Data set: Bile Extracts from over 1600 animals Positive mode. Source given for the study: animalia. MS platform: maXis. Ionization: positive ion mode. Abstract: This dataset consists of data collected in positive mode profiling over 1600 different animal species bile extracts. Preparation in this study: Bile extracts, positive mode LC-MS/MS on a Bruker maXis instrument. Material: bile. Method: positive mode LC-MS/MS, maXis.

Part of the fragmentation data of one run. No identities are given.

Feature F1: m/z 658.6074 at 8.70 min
123.1152:6;
190.9238:7;
200.9476:8;
216.9129:8;
219.0985:5;
223.1544:5;
226.9504:17;
239.0908:5;
270.9467:7;
290.2891:5;
298.0371:5;
385.2166:5;
401.1182:5;
469.3680:5;
471.3121:5;
587.3839:5;
656.4698:7;
658.6115:100

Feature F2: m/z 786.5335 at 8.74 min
148.0051:10;
184.0730:100;
185.0744:9;
218.9209:3;
226.9541:3;
310.8969:3;
378.8953:4;
486.2674:27;
487.2596:7;
504.2854:6;
658.6180:3;
768.5192:5;
782.5060:4;
783.5223:3;
784.5020:3;
784.5389:3;
784.5958:3;
786.5366:10

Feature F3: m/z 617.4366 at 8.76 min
125.9878:7;
134.9991:7;
158.9625:8;
175.0521:4;
200.9533:7;
226.9131:4;
226.9504:5;
237.1081:5;
264.2638:13;
282.2145:4;
333.1622:22;
334.1464:6;
335.1700:6;
421.2083:5;
421.2431:10;
615.4435:9;
615.4913:5;
617.4376:100

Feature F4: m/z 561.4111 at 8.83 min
135.0074:6;
149.0138:4;
162.0475:5;
193.9935:4;
216.9169:5;
218.9270:6;
226.9423:4;
244.9969:4;
249.1065:4;
264.2680:6;
275.1246:5;
275.1598:6;
286.9525:4;
291.1609:5;
559.3793:7;
559.4551:6;
559.5173:7;
561.4080:100

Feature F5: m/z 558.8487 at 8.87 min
135.0047:30;
158.9560:27;
200.9219:23;
200.9611:23;
207.1358:18;
216.9213:100;
218.9166:21;
226.9489:37;
242.0804:18;
247.0898:30;
275.1284:19;
275.1697:24;
306.1715:18;
306.2165:20;
315.1780:19;
367.2132:18;
421.2161:46;
429.3429:25

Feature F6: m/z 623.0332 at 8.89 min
158.9642:9;
216.9256:11;
290.9282:11;
311.9442:9;
331.9547:11;
393.9674:31;
395.9501:9;
413.9742:16;
415.9658:11;
455.9791:14;
475.9875:14;
477.9889:42;
539.9513:21;
540.0053:100;
541.0175:13;
558.0112:26;
621.3862:9;
623.0322:87

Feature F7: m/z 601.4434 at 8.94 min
158.9608:3;
200.9528:9;
226.9529:2;
315.1511:5;
316.1604:2;
317.1717:100;
318.1752:16;
319.1809:2;
599.4223:3;
599.4723:2;
601.4368:11

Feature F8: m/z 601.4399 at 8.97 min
134.9971:6;
158.9588:6;
176.0759:3;
200.9496:15;
216.9111:3;
226.9500:8;
270.9841:7;
315.1378:9;
317.1701:100;
318.1819:23;
319.1618:3;
319.2099:4;
319.2328:4;
326.8850:8;
532.4982:3;
533.4297:3;
599.4037:4;
601.4340:16

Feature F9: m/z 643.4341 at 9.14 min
135.0015:11;
176.0665:6;
200.9517:17;
211.0900:5;
226.9535:6;
232.9522:4;
233.0145:8;
233.0742:100;
234.0768:10;
244.9763:7;
333.1750:8;
354.1954:4;
359.1508:6;
359.1961:6;
387.2065:5;
640.4216:7;
641.4370:5;
641.4984:8

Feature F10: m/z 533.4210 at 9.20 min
134.9467:2;
135.0000:9;
149.0138:2;
158.9350:3;
158.9634:4;
184.8928:3;
190.9035:3;
190.9300:3;
200.9523:15;
226.9442:4;
249.1447:100;
250.1468:11;
270.9823:3;
530.3923:2;
531.3746:4;
531.4147:3;
531.4678:6;
533.4148:7

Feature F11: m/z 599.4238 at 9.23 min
134.9982:8;
158.9670:14;
200.9520:24;
205.0578:6;
208.8869:5;
226.9530:16;
270.9774:7;
313.1317:7;
315.1149:22;
315.1513:100;
316.1560:18;
317.1695:18;
318.1766:9;
319.1903:16;
343.1808:7;
343.2145:7;
597.3748:7;
597.4478:10

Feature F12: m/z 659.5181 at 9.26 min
135.0041:9;
158.9579:8;
190.9225:8;
200.9571:15;
216.9115:14;
226.9417:7;
260.1822:6;
317.1545:6;
321.2429:13;
333.1757:6;
345.2070:10;
347.2147:10;
375.2074:7;
375.2532:11;
377.2368:7;
378.2747:6;
657.5068:34;
659.5085:100

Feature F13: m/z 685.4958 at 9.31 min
135.0020:5;
158.9593:8;
184.8838:4;
200.9520:5;
206.8950:4;
216.9226:19;
218.9156:7;
226.9517:26;
270.9725:5;
399.2191:7;
401.2286:100;
402.2320:14;
403.2420:5;
421.2213:5;
459.3333:5;
561.3746:4;
683.4317:6;
683.4932:7

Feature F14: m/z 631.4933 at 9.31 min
135.1104:6;
158.9636:10;
176.0686:8;
200.9470:11;
226.9500:28;
264.2653:6;
317.1698:100;
318.1746:14;
319.2229:9;
345.1933:13;
347.2097:7;
349.2260:7;
375.2534:6;
560.5031:8;
629.2346:6;
629.3709:82;
629.4607:15;
629.5596:7

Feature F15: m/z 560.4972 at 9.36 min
158.9563:12;
162.1247:4;
199.1221:4;
218.9222:16;
226.9570:6;
233.8999:5;
235.1312:5;
249.1241:5;
249.1558:5;
261.1341:4;
277.1759:6;
303.1080:4;
519.3685:5;
558.5157:5;
560.4954:100

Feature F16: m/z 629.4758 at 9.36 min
158.9643:12;
200.9509:5;
216.9230:8;
218.9119:7;
226.9492:12;
244.9702:5;
299.1161:5;
315.1345:7;
317.1673:100;
318.1696:23;
345.2053:5;
422.2334:5;
560.3580:6;
560.4197:15;
560.4996:81;
561.5056:31;
562.5022:7;
629.4708:23

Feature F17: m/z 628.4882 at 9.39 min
158.9648:4;
165.0982:2;
200.9445:2;
216.9197:3;
226.9525:3;
315.1601:7;
317.1689:31;
318.1750:9;
347.1904:2;
560.4973:100;
561.3662:2;
561.5027:40;
562.5117:7;
563.5013:2;
625.4818:2

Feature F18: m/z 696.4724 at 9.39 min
135.0011:5;
158.9662:4;
200.9487:4;
216.9213:3;
218.9219:5;
226.9480:7;
421.1716:3;
421.2123:2;
560.3524:3;
560.4963:100;
561.5037:33;
562.4904:4;
636.9302:4

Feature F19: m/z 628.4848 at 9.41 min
158.9623:4;
190.9174:2;
216.9222:6;
218.9194:5;
226.9509:5;
317.1709:62;
318.1743:7;
319.1851:3;
345.1612:2;
345.2015:2;
347.1521:2;
560.3019:2;
560.4980:100;
561.5042:33;
562.4909:7;
569.3801:3

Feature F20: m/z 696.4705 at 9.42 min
135.0034:3;
158.9657:5;
200.9432:4;
216.9231:14;
218.9198:6;
226.9505:8;
294.9448:3;
341.3136:3;
421.2226:6;
422.2389:4;
560.5004:100;
561.3091:4;
561.5036:48;
562.4642:4;
562.5073:11;
569.3759:8;
570.3708:5;
693.4971:4

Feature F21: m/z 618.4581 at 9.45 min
158.9683:23;
190.9168:21;
200.9492:24;
216.9259:69;
218.9213:24;
226.9523:24;
305.1689:25;
333.1666:24;
333.2110:56;
393.9659:26;
475.9766:29;
477.9686:39;
539.9283:22;
540.0029:82;
557.9746:34;
558.0112:38;
560.4886:100;
561.5046:51

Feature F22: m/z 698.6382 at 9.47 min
158.9669:13;
200.9543:7;
216.9211:7;
218.9194:6;
226.9519:30;
261.1750:5;
315.0162:4;
333.2099:5;
361.0664:4;
401.2003:5;
417.2549:10;
421.2305:7;
560.4153:7;
560.4985:39;
561.3848:6;
561.5032:16;
628.5037:5;
698.6440:100

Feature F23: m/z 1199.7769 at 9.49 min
226.9493:2;
396.9660:1;
420.8942:1;
478.8438:2;
566.9006:2;
1196.6802:1;
1197.5450:1;
1197.6527:6;
1197.7841:16;
1197.8713:2;
1199.7732:100

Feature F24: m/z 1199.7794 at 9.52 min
413.8509:1;
1197.2908:1;
1197.6630:1;
1197.7739:6;
1199.7750:100

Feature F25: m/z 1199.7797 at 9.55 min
216.9159:8;
226.9518:19;
340.8904:5;
344.8639:6;
410.8694:7;
412.8411:5;
668.8047:5;
672.5214:5;
672.5786:6;
672.6277:5;
774.7174:5;
785.3578:5;
806.6902:5;
1196.7460:6;
1197.6494:5;
1197.7856:25;
1199.7671:100

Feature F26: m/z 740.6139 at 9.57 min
672.6248:100;
673.6261:43;
674.6321:12

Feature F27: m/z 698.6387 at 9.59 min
135.0028:6;
216.9231:5;
226.9308:6;
226.9498:8;
228.1505:13;
264.2665:8;
401.2205:10;
417.2338:5;
421.2264:15;
562.5045:15;
574.5085:7;
627.4911:6;
634.5255:6;
645.2263:6;
645.2681:12;
645.3699:58;
646.3491:11;
698.6420:100

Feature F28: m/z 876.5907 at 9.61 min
158.9278:5;
158.9633:100;
159.9715:7;
226.9500:99;
228.9578:3;
270.9729:3;
353.0494:3;
672.4719:5;
672.6160:32;
673.5130:3;
673.6248:15;
674.6471:5;
873.5991:4;
874.6633:3

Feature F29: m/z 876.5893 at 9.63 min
158.9639:100;
159.9700:5;
184.9829:2;
200.9437:2;
207.0579:4;
225.0845:2;
225.1121:3;
226.9500:79;
227.9569:3;
277.1625:2;
421.2245:3;
424.1230:2;
672.4807:3;
672.6252:26;
673.6152:14;
674.6192:6;
694.6351:2;
873.6075:3

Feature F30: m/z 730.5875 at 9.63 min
184.0727:5;
417.1559:5;
417.2290:4;
418.2488:4;
659.4769:4;
659.5388:4;
661.5388:8;
662.5381:5;
672.2453:4;
672.5358:12;
672.6269:100;
673.4417:4;
673.4916:4;
673.5411:16;
673.6276:39;
674.6169:11;
686.4481:4;
727.4819:4
